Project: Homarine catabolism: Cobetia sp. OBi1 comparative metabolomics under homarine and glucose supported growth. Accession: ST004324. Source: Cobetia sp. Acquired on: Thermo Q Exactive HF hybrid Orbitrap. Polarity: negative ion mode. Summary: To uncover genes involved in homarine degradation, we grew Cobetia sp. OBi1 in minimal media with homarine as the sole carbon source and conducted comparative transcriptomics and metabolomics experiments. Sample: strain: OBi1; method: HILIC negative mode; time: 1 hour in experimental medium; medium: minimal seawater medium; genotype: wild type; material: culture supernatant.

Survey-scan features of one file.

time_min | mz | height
16.71 | 158.072 | 5.2e4
16.75 | 138.943 | 5.1e4
16.82 | 244.906 | 6.6e4
16.83 | 294.904 | 6.4e4
16.83 | 204.913 | 5.8e4
16.83 | 194.940 | 5.7e4
16.85 | 196.976 | 1.6e5
16.87 | 160.051 | 1.8e5
16.87 | 255.100 | 5.0e4
16.88 | 66.009 | 3.0e5
16.88 | 173.083 | 1.5e5
16.88 | 135.067 | 1.1e5
16.88 | 104.024 | 8.7e4
16.88 | 98.035 | 8.4e4
16.88 | 94.004 | 7.5e4
16.88 | 135.019 | 6.1e4
16.88 | 141.030 | 5.5e4
16.90 | 137.035 | 2.0e5
16.90 | 111.937 | 1.7e5
16.90 | 61.009 | 1.2e5
16.90 | 193.073 | 1.1e5
16.90 | 227.602 | 8.7e4
16.90 | 212.018 | 8.1e4
16.90 | 61.005 | 5.2e4
16.91 | 173.046 | 1.7e5
16.91 | 215.094 | 7.3e4
16.91 | 115.003 | 6.9e4
16.91 | 172.071 | 5.6e4
16.93 | 109.941 | 2.7e5
16.93 | 92.050 | 2.6e5
16.93 | 184.938 | 2.5e5
16.93 | 139.937 | 1.7e5
16.93 | 158.016 | 8.2e4
16.93 | 162.078 | 7.3e4
16.93 | 185.010 | 6.2e4
16.93 | 276.932 | 5.4e4
16.93 | 117.045 | 5.3e4
16.93 | 173.957 | 5.3e4
16.94 | 61.017 | 8.4e4
16.96 | 211.074 | 8.2e4
16.96 | 230.105 | 8.1e4
16.96 | 176.046 | 7.8e4
16.96 | 141.937 | 5.5e4
16.98 | 172.062 | 2.0e5
16.98 | 216.089 | 1.2e5
16.98 | 180.078 | 6.6e4
16.98 | 116.959 | 6.2e4
16.98 | 241.085 | 5.5e4
16.99 | 175.062 | 3.8e5
16.99 | 187.062 | 2.9e5
16.99 | 202.073 | 2.3e5
16.99 | 146.072 | 2.1e5
16.99 | 198.078 | 1.9e5
16.99 | 116.024 | 1.8e5
16.99 | 161.046 | 1.7e5
16.99 | 201.078 | 1.7e5
16.99 | 210.079 | 1.5e5
16.99 | 108.056 | 1.4e5
16.99 | 161.083 | 1.4e5
16.99 | 89.013 | 1.3e5
16.99 | 158.035 | 1.2e5
16.99 | 159.030 | 1.2e5
16.99 | 191.057 | 1.1e5
16.99 | 228.089 | 1.0e5
16.99 | 200.094 | 1.0e5
16.99 | 200.058 | 1.0e5
16.99 | 243.100 | 9.2e4
16.99 | 196.063 | 8.2e4
16.99 | 162.030 | 7.5e4
16.99 | 226.073 | 7.0e4
16.99 | 177.041 | 6.1e4
16.99 | 197.083 | 6.0e4
16.99 | 217.073 | 5.2e4
16.99 | 168.041 | 5.0e4
17.01 | 136.948 | 1.3e5
17.01 | 186.933 | 1.2e5
17.01 | 149.054 | 6.5e4
17.01 | 93.045 | 5.4e4
17.01 | 158.934 | 5.0e4
17.02 | 214.081 | 2.8e5
17.02 | 320.897 | 6.7e4
17.05 | 141.001 | 1.9e5
17.05 | 249.971 | 5.7e4
17.07 | 235.122 | 9.6e4
17.07 | 148.113 | 7.9e4
17.07 | 169.051 | 6.9e4
17.07 | 61.004 | 6.0e4
17.07 | 84.044 | 5.2e4
17.09 | 159.011 | 8.6e4
17.10 | 117.019 | 1.3e5
17.10 | 224.930 | 1.2e5
17.10 | 314.887 | 6.7e4
17.12 | 110.043 | 1.4e5
17.12 | 94.004 | 1.3e5
17.12 | 241.085 | 1.0e5
17.12 | 151.062 | 9.7e4
17.12 | 232.084 | 9.2e4
17.12 | 107.037 | 9.0e4
17.12 | 138.940 | 7.7e4
17.12 | 162.030 | 7.3e4
